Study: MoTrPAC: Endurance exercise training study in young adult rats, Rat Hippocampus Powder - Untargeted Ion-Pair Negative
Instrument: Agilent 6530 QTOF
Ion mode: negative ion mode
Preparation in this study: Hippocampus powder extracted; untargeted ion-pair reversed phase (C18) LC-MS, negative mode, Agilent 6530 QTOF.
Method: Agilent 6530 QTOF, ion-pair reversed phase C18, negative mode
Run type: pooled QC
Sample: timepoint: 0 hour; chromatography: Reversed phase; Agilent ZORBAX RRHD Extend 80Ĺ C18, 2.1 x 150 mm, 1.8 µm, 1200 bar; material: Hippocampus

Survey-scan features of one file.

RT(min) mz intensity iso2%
13.75 537.343 6.7e3 -
13.77 542.334 3.9e5 7
13.77 539.359 3.2e5 7
13.77 61.989 1.5e5 -
13.77 1019.703 1.9e4 24
13.77 146.966 1.3e4 -
13.77 141.017 6.7e3 -
13.77 621.361 5.9e3 -
13.79 515.314 6.9e3 54
13.90 367.212 7.4e3 -
13.95 59.015 9.0e3 -
14.22 982.965 2.2e4 -
14.35 520.067 1.1e4 -
14.35 605.042 8.4e3 -
14.37 265.141 3.4e5 5
14.37 529.336 1.4e5 11
14.37 350.116 4.2e4 6
14.37 531.289 3.9e4 -
14.37 732.493 3.6e4 14
14.37 716.499 3.0e4 -
14.37 553.271 1.9e4 -
14.37 435.092 1.8e4 -
14.37 660.434 1.4e4 -
14.37 347.142 1.1e4 -
14.37 638.246 1.1e4 -
14.37 723.218 1.1e4 -
14.37 808.196 8.9e3 17
14.37 690.018 6.9e3 -
14.37 718.498 6.2e3 -
14.37 893.168 6.0e3 -
14.44 297.145 6.5e4 6
14.44 382.121 8.6e3 -
14.45 561.342 1.9e4 12
14.47 326.185 2.3e4 -
14.47 801.963 6.8e3 -
14.49 872.002 6.6e3 -
14.52 572.297 5.9e3 31
14.57 886.022 6.5e3 -
14.59 808.578 7.6e3 -
14.62 481.289 6.7e3 -
14.65 311.169 1.7e5 5
14.65 575.373 4.3e4 -
14.65 808.596 8.7e3 -
14.65 651.078 7.6e3 -
14.67 421.226 2.9e4 -
14.67 396.146 2.8e4 7
14.67 301.166 1.3e4 -
14.67 361.187 1.3e4 -
14.67 481.123 1.1e4 -
14.67 566.101 9.8e3 -
14.67 393.171 8.7e3 -
14.67 980.015 7.8e3 -
14.70 124.984 1.7e4 -
14.74 789.242 1.6e4 9
14.74 982.989 1.6e4 -
14.74 643.289 1.5e4 -
14.74 146.966 1.0e4 -
14.74 531.273 8.9e3 -
14.74 481.257 5.9e3 -
14.75 619.288 3.0e5 7
14.75 704.266 4.2e4 9
14.75 701.292 1.7e4 11
14.75 874.219 9.4e3 11
14.75 959.198 6.8e3 -
14.77 653.247 1.7e4 10
14.84 325.160 1.8e5 7
14.84 524.239 1.0e5 -
14.84 606.236 8.5e3 11
14.84 850.405 7.6e3 28
14.84 831.469 6.4e3 -
14.85 61.985 9.5e4 -
14.85 589.345 3.4e4 12
14.85 410.131 1.9e4 10
14.85 293.157 1.4e4 -
14.85 495.103 8.6e3 -
14.85 787.446 7.0e3 -
14.85 407.157 6.6e3 -
14.87 500.241 6.0e4 -
14.87 585.212 1.2e4 -
14.87 59.010 8.0e3 -
14.87 507.237 6.4e3 -
14.87 928.019 5.8e3 -
14.92 982.918 2.6e4 -
14.92 124.975 1.8e4 -
14.92 979.943 1.4e4 8
14.92 972.299 1.1e4 -
14.92 578.297 7.9e3 -
14.94 609.210 2.1e4 9
14.94 552.233 9.7e3 -
14.94 694.181 8.9e3 10
14.94 779.153 6.3e3 -
14.95 629.274 3.1e4 10
14.95 626.300 2.1e4 9
14.95 483.237 1.3e4 8
15.02 718.417 2.1e4 13
15.02 603.351 2.0e4 -
15.02 146.966 1.8e4 -
15.02 655.421 7.6e3 -
15.03 522.284 1.1e4 -
15.05 339.200 5.4e4 6
15.05 509.289 5.2e4 5
15.05 581.321 2.8e4 9
15.05 578.346 1.9e4 10
15.05 980.016 9.6e3 -
15.05 603.403 9.1e3 -
15.05 594.266 8.2e3 -
15.05 362.237 6.9e3 -
15.05 983.993 6.0e3 -
15.07 326.193 2.5e4 -
15.07 124.984 1.8e4 -
15.07 424.177 6.6e3 -
15.08 597.304 2.1e4 8
15.08 483.273 1.5e4 8
15.08 697.319 1.0e4 -
15.08 405.260 7.0e3 -
15.13 982.916 2.2e4 -
15.13 325.160 8.2e3 -
15.13 639.276 6.6e3 -
15.13 636.301 6.0e3 -
15.15 557.278 1.2e5 6
15.15 554.304 7.0e4 7
15.15 146.955 2.4e4 -
15.15 642.249 1.9e4 8
15.15 727.220 1.5e4 7
15.15 522.244 1.5e4 -
15.15 812.191 1.3e4 10
15.15 897.162 8.8e3 12
15.15 982.134 7.5e3 -
15.17 509.249 4.4e4 5
15.17 326.168 2.4e4 4
15.17 594.221 7.8e3 -
15.20 581.319 5.8e3 -
15.23 524.319 1.7e4 -
15.23 753.292 1.2e4 -
15.23 546.304 9.0e3 -
15.23 563.272 7.6e3 -
15.23 301.217 7.1e3 -
15.23 923.246 6.7e3 -
15.25 583.337 1.1e5 7
15.25 61.989 9.3e4 -
15.25 580.363 6.6e4 7
15.25 478.294 2.8e4 -
15.25 668.315 1.7e4 7
15.25 544.328 1.5e4 -
15.25 838.270 9.2e3 -
15.25 255.233 8.9e3 -
15.25 673.369 7.8e3 14
15.25 311.169 6.1e3 -
15.27 687.385 8.0e3 12
15.28 277.218 1.9e4 -
15.28 528.310 1.7e4 -
15.28 1078.669 1.6e4 22
15.28 1163.646 6.8e3 -
15.28 537.256 5.9e3 -
15.30 452.279 2.9e4 -
15.30 772.549 1.4e4 -
15.30 947.610 7.6e3 24
15.32 557.322 3.8e5 6
15.32 554.347 3.0e5 7
15.32 1052.653 6.1e4 18
15.32 642.299 4.0e4 9
15.32 639.324 2.2e4 8
15.32 636.350 2.0e4 -
15.32 437.291 1.8e4 -
15.32 227.202 1.6e4 -
15.32 1049.678 1.2e4 24
15.32 722.534 1.2e4 11
15.32 480.309 6.6e3 -
15.33 1137.630 2.3e4 19
15.33 59.015 6.9e3 -
15.35 727.276 1.6e4 -
15.35 897.231 1.6e4 10
15.35 281.249 6.8e3 -
15.37 146.966 3.8e4 -
15.37 812.253 2.2e4 12
15.37 550.335 1.1e4 19
15.37 1067.186 6.3e3 15
15.38 982.208 8.9e3 -
15.40 478.294 3.4e4 -
15.40 563.272 7.9e3 -
15.42 665.341 6.9e3 -
15.43 583.337 1.5e5 7
15.43 580.362 8.5e4 7
15.43 1008.225 8.5e3 13
15.43 1104.684 8.2e3 25
15.43 774.566 7.3e3 -
15.45 253.217 3.3e4 -
15.45 668.314 2.5e4 7
15.45 838.269 1.8e4 8
15.45 753.292 1.4e4 10
15.45 923.246 1.3e4 11
15.45 335.220 8.2e3 -
15.45 338.195 8.1e3 -
15.45 1093.201 7.5e3 12
15.45 662.364 7.0e3 28
15.47 848.580 9.3e3 17
15.48 327.233 8.3e4 5
15.48 412.211 1.5e4 -
15.48 409.236 9.6e3 -
15.50 769.275 7.0e3 -
